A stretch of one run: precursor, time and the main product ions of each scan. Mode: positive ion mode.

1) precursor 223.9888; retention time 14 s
84.0809 76
104.9923 231
134.9984 48
162.9939 47
190.9886 296
191.9895 80
196.0567 43
200.9726 189
201.9738 54
206.1022 76
218.9837 999
219.9848 318

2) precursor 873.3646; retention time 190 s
70.0655 43
433.1731 999
434.1762 230
463.1836 938
464.1869 230

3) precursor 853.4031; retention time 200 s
72.0810 144
107.0492 63
137.0599 141
201.0540 149
220.1324 71
250.1434 71
256.0599 160
291.0642 141
298.1068 199
315.1333 144
323.0908 999
324.0941 164
422.1595 142
439.1858 202
493.1952 44
587.2376 104
617.2509 66

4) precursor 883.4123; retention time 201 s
72.0811 127
137.0596 232
169.0972 40
201.0545 164
250.1435 114
256.0602 139
267.1699 55
291.0645 142
298.1065 161
315.1332 153
323.0910 999
324.0943 178
422.1594 149
439.1860 206
440.1891 45
493.1967 43
589.2547 49
617.2486 130
618.2526 51

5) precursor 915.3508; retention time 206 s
70.0654 129
72.0809 43
86.0962 50
108.0417 121
166.0707 52
173.0569 187
231.0862 152
244.0937 372
245.1006 61
258.1094 362
259.1147 56
274.1042 43
287.1344 48
289.1521 351
290.1526 41
316.1378 61
451.1837 132
465.1984 999
466.2042 256

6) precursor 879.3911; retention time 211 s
72.0810 47
137.0599 41
145.0282 234
177.0545 999
178.0578 82
248.1276 52
291.0635 62
323.0908 277
411.1915 68
439.1855 153
615.2323 46

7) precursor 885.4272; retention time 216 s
72.0810 468
89.1072 47
137.0595 749
138.0630 45
179.0702 121
217.0493 165
250.1435 824
251.1459 97
267.1699 999
268.1730 121
293.0801 51
307.0947 63
325.1059 121
335.0921 53
353.1021 184
619.2651 147
620.2701 53

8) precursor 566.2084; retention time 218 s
110.0711 62
137.0599 79
167.0698 88
409.2081 128
427.2154 761
428.2172 176
445.2259 999
446.2298 306
463.2357 64
525.1817 642
526.1864 171
543.1932 589
544.1983 143

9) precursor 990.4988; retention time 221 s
335.2356 141
353.2472 397
354.2506 69
371.2578 999
372.2616 167
389.2684 81
424.3054 680
425.3078 119

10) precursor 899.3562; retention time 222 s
72.0810 45
86.0965 107
108.0418 98
137.0597 96
166.0712 89
173.0572 159
177.0549 47
231.0864 134
244.0944 387
245.0986 82
258.1096 484
259.1137 47
260.0880 41
274.1041 95
289.1523 336
316.1393 42
355.2632 201
356.2680 77
373.2733 112
451.1824 137
465.1993 999
466.2035 190

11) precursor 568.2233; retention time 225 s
393.2096 311
394.2129 93
411.2204 662
412.2235 199
429.2310 518
430.2344 162
447.2412 426
448.2448 114
465.2504 41
491.1782 66
509.1875 166
510.1917 46
527.1981 999
528.2017 309
545.2097 187
546.2114 53

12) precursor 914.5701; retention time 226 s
213.1636 41
337.2532 53
353.2479 99
355.2631 999
356.2667 264
371.2592 88
373.2736 913
374.2770 227
391.2822 47
408.3110 108
413.2662 198
427.2446 156

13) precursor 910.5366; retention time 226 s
213.1637 48
337.2507 46
355.2632 999
356.2666 193
373.2738 790
374.2770 188
387.2528 62
391.2844 47
405.2640 42
408.3108 116

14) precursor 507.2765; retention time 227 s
159.1168 52
213.1636 73
337.2520 55
355.2632 999
356.2664 328
357.2696 49
373.2735 470
374.2769 163

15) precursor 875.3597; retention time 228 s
70.0654 51
72.0810 40
137.0596 134
145.0283 116
167.0702 209
177.0546 999
178.0581 74
181.0495 66
205.0478 72
291.1335 186
381.1286 44

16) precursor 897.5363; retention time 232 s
159.1167 72
213.1636 60
337.2517 72
355.2630 999
356.2661 220
373.2734 589
374.2768 129

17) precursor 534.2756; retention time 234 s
86.0965 93
142.9385 144
177.0544 77
401.2744 89
411.2189 154
429.2310 207
430.2362 65
443.2876 473
444.2892 166
445.2923 41
447.2413 797
448.2437 249
465.2520 999
466.2551 324
483.2605 46
488.2678 54
493.2473 66
511.2541 63

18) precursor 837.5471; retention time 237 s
429.2608 999
430.2641 478
431.2755 443
432.2792 90

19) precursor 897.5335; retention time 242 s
159.1167 62
213.1635 70
337.2521 57
355.2630 999
356.2662 239
371.2579 57
372.2611 63
373.2734 561
374.2767 135

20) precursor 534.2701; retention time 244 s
84.0810 47
142.9386 55
144.1019 238
177.0543 62
411.2205 70
429.2309 169
430.2339 44
445.3058 42
447.2415 445
448.2453 126
465.2522 999
466.2556 282
483.2640 77
493.2469 182
494.2489 52
511.2569 154
512.2599 47

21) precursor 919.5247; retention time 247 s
413.2661 999
414.2698 256
431.2767 176

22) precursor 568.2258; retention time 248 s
81.0700 42
177.0546 118
331.0804 354
393.2110 350
394.2137 76
411.2203 725
412.2253 206
429.2295 657
430.2343 211
447.2417 487
448.2460 130
449.3341 44
491.1784 70
509.1883 166
510.1899 66
527.1984 999
528.2005 295
545.2078 204
546.2104 84

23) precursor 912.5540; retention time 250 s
337.2529 45
353.2465 47
355.2632 999
356.2665 214
371.2581 47
373.2739 837
374.2773 196
391.2847 45
408.3110 108

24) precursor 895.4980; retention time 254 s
86.0964 44
119.0850 45
159.1165 45
193.1221 41
213.1638 61
227.1788 40
245.1530 47
319.2413 41
337.2525 58
353.2475 43
355.2632 999
356.2671 245
371.2570 61
373.2733 637
374.2766 142
389.2681 89

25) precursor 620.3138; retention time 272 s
85.0282 100
123.0440 74
140.0681 58
230.0422 999
231.0461 118
333.2420 43
413.2659 44
494.3475 169
495.3543 73
620.3181 208

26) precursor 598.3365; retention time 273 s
162.0549 999
163.0584 82
190.0497 415
208.0603 755
209.0637 83
355.2633 41

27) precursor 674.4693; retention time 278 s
59.0496 359
103.0752 89
117.0911 55
131.0702 428
359.2168 999
360.2200 297

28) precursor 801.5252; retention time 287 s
411.2503 999
412.2536 461
413.2654 751
414.2689 160

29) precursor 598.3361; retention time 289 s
146.0599 61
162.0548 999
163.0583 80
190.0496 455
191.0530 46
192.0653 56
208.0603 972
209.0637 92
355.2629 227
356.2662 53

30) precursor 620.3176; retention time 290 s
230.0422 999
231.0455 99
413.2658 153
620.3181 219

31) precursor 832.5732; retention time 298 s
62.0605 247
155.0103 50
268.2632 62
299.2573 999
300.2605 173
379.2238 49
422.2664 204
423.2694 46
440.2769 276
441.2810 60

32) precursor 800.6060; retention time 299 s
165.0910 52
213.1639 41
319.2418 58
337.2519 333
338.2551 85
355.2630 999
356.2661 258
357.2786 211
358.2824 53
373.2734 510
374.2769 143
408.3106 511
409.3116 141

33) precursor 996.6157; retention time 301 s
86.0964 48
91.9272 64
104.1067 129
146.0601 46
184.0733 246
192.0655 131
211.1351 45
214.0474 999
215.0502 148
413.2664 165
455.8871 44
604.3247 370
605.3243 227

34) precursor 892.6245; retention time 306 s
57.0339 45
59.0496 999
103.0754 111
117.0909 193
131.0702 662
175.1326 75

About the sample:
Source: Mus musculus
Acquired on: Q Exactive
This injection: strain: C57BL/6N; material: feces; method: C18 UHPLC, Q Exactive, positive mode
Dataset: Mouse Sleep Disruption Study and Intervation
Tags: Sleep Disruption
